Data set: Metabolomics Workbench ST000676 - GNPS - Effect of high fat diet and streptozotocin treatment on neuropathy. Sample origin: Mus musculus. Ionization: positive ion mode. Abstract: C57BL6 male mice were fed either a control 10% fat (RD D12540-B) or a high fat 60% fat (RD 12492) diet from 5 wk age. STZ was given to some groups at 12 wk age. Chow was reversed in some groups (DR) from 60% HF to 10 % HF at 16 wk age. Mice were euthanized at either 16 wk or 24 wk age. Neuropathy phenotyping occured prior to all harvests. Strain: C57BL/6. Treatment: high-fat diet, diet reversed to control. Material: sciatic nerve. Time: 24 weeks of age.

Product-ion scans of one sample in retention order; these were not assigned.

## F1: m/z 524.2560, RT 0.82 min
dominant, over 70%: 451.164 | major, 30 to 70%: 524.257 | minor, 10 to 30%: 395.099 | trace, up to 10%: 331.130 / 507.226 / 387.193 / 433.154 / 377.093

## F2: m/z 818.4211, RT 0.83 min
dominant, over 70%: 387.189 | major, 30 to 70%: 818.427 / 415.211 | minor, 10 to 30%: 404.218 / 633.586 / 432.238 / 331.131 | trace, up to 10%: 416.213 / 119.085 / 281.135

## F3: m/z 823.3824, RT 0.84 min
dominant, over 70%: 437.193 / 823.378 | major, 30 to 70%: 409.170 | trace, up to 10%: 438.195 / 439.197 / 408.183 / 455.169 / 453.168 / 407.184

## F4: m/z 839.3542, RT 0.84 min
dominant, over 70%: 453.167 | major, 30 to 70%: 425.145 / 839.357 | minor, 10 to 30%: 455.167 | trace, up to 10%: 424.166 / 454.169 / 437.200 / 425.217 / 415.215 / 423.151

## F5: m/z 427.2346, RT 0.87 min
dominant, over 70%: 427.235 | minor, 10 to 30%: 59.063 | trace, up to 10%: 410.321 / 119.086 / 284.177 / 283.181 / 89.059 / 262.977

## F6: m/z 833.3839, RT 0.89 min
dominant, over 70%: 419.183 | major, 30 to 70%: 833.387 | minor, 10 to 30%: 437.194 | trace, up to 10%: 435.164

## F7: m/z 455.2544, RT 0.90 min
dominant, over 70%: 455.253 | major, 30 to 70%: 59.063 | trace, up to 10%: 283.284 / 438.347

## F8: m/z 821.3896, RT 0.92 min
dominant, over 70%: 437.193 / 407.182 | major, 30 to 70%: 821.385 | trace, up to 10%: 453.168 / 479.241

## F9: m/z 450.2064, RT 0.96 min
dominant, over 70%: 433.173 | major, 30 to 70%: 450.212 / 119.085 | trace, up to 10%: 349.094 / 405.157 / 135.080 / 309.246 / 394.086

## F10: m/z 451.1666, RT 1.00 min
dominant, over 70%: 451.165 | major, 30 to 70%: 434.179 / 395.100 | minor, 10 to 30%: 331.129 / 119.085 / 377.092 | trace, up to 10%: 120.090 / 387.197 / 175.015 / 391.177

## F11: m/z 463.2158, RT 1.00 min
dominant, over 70%: 463.209 | minor, 10 to 30%: 59.063 | trace, up to 10%: 418.216 / 381.120 / 433.186 / 403.146 / 120.090 / 422.177 / 403.202 / 446.121

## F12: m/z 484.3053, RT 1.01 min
dominant, over 70%: 484.304 | major, 30 to 70%: 88.112 | trace, up to 10%: 327.198 / 467.359 / 482.771 / 133.085 / 88.078 / 89.060 / 397.199 / 100.113

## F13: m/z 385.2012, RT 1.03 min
dominant, over 70%: 133.064 | major, 30 to 70%: 251.128 | minor, 10 to 30%: 385.201 / 235.130 / 367.184 | trace, up to 10%: 367.328 / 59.063 / 367.201 / 119.085 / 220.980

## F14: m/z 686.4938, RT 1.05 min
dominant, over 70%: 686.501 / 230.246 | trace, up to 10%: 408.189 / 272.256 / 391.280 / 407.174 / 438.215 / 272.269 / 408.178 / 205.082

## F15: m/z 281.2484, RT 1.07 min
dominant, over 70%: 151.027 | major, 30 to 70%: 150.025 / 149.022 | minor, 10 to 30%: 281.251 / 207.092 | trace, up to 10%: 206.093 / 263.234 / 135.079 / 57.071 / 253.251

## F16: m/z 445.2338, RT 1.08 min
dominant, over 70%: 445.236 | minor, 10 to 30%: 59.062 / 428.217 | trace, up to 10%: 400.211 / 400.252 / 386.241 / 264.138 / 119.084 / 399.250 / 385.184

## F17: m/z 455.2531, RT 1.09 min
dominant, over 70%: 455.253 | major, 30 to 70%: 59.062 | trace, up to 10%: 283.282 / 282.276 / 263.129 / 314.233 / 438.341 / 395.142 / 119.082 / 314.249

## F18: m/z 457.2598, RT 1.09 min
dominant, over 70%: 161.131 / 337.205 | major, 30 to 70%: 59.063 / 156.140 / 119.088 | minor, 10 to 30%: 397.217 / 157.145 / 135.080 / 133.100 / 397.182

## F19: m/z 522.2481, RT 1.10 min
dominant, over 70%: 505.219 | major, 30 to 70%: 522.249 | minor, 10 to 30%: 105.069 | trace, up to 10%: 385.159 / 119.049 / 265.119 / 505.293 / 265.097 / 449.246 / 337.273

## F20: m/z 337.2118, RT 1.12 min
dominant, over 70%: 337.212 / 59.062 | minor, 10 to 30%: 133.065 / 187.111 | trace, up to 10%: 279.091 / 159.117 / 119.087 / 216.945 / 195.078 / 319.252

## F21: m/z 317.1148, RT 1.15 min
dominant, over 70%: 317.116 | major, 30 to 70%: 282.252 / 300.264 | minor, 10 to 30%: 264.240 / 256.963 | trace, up to 10%: 281.254 / 246.227 / 236.244 / 263.236 / 299.260

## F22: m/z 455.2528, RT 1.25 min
dominant, over 70%: 455.249 | major, 30 to 70%: 59.062 | minor, 10 to 30%: 119.086 | trace, up to 10%: 133.065 / 438.353 / 397.212 / 395.166 / 279.123 / 263.132 / 177.133

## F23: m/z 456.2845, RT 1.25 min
dominant, over 70%: 456.284 | minor, 10 to 30%: 156.138 / 59.062 | trace, up to 10%: 88.113 / 398.332 / 119.084 / 397.196 / 439.230 / 398.242 / 98.096

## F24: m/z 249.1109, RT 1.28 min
dominant, over 70%: 133.065 | major, 30 to 70%: 249.111 | minor, 10 to 30%: 105.071 | trace, up to 10%: 231.102 / 151.074 / 166.134 / 79.056 / 69.037 / 99.044

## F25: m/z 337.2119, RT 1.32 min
dominant, over 70%: 59.063 | major, 30 to 70%: 337.214 | trace, up to 10%: 279.088 / 187.111 / 320.233 / 319.251 / 133.063 / 216.948 / 159.120

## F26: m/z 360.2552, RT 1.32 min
dominant, over 70%: 360.253 / 163.075 | major, 30 to 70%: 301.138 / 343.151 | minor, 10 to 30%: 105.035 / 311.221 / 214.948 / 122.025 / 343.226 / 343.100

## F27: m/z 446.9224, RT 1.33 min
dominant, over 70%: 387.245 | major, 30 to 70%: 388.251 / 161.035 / 391.114 | minor, 10 to 30%: 391.100 / 388.270 / 335.037 / 364.981 | trace, up to 10%: 59.063 / 387.279

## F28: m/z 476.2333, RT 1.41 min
dominant, over 70%: 431.175 | major, 30 to 70%: 476.234 | trace, up to 10%: 435.118 / 459.276 / 375.112 / 441.331 / 415.207 / 419.099 / 88.111 / 335.177

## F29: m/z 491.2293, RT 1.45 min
dominant, over 70%: 431.175 | major, 30 to 70%: 491.233 | minor, 10 to 30%: 375.112 | trace, up to 10%: 319.048 / 271.204 / 223.051 / 279.117 / 273.185 / 335.183 / 59.064

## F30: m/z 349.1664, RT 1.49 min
dominant, over 70%: 349.168 / 267.161 | trace, up to 10%: 254.903 / 308.186 / 289.148 / 285.178 / 331.251 / 291.169 / 331.956 / 331.306
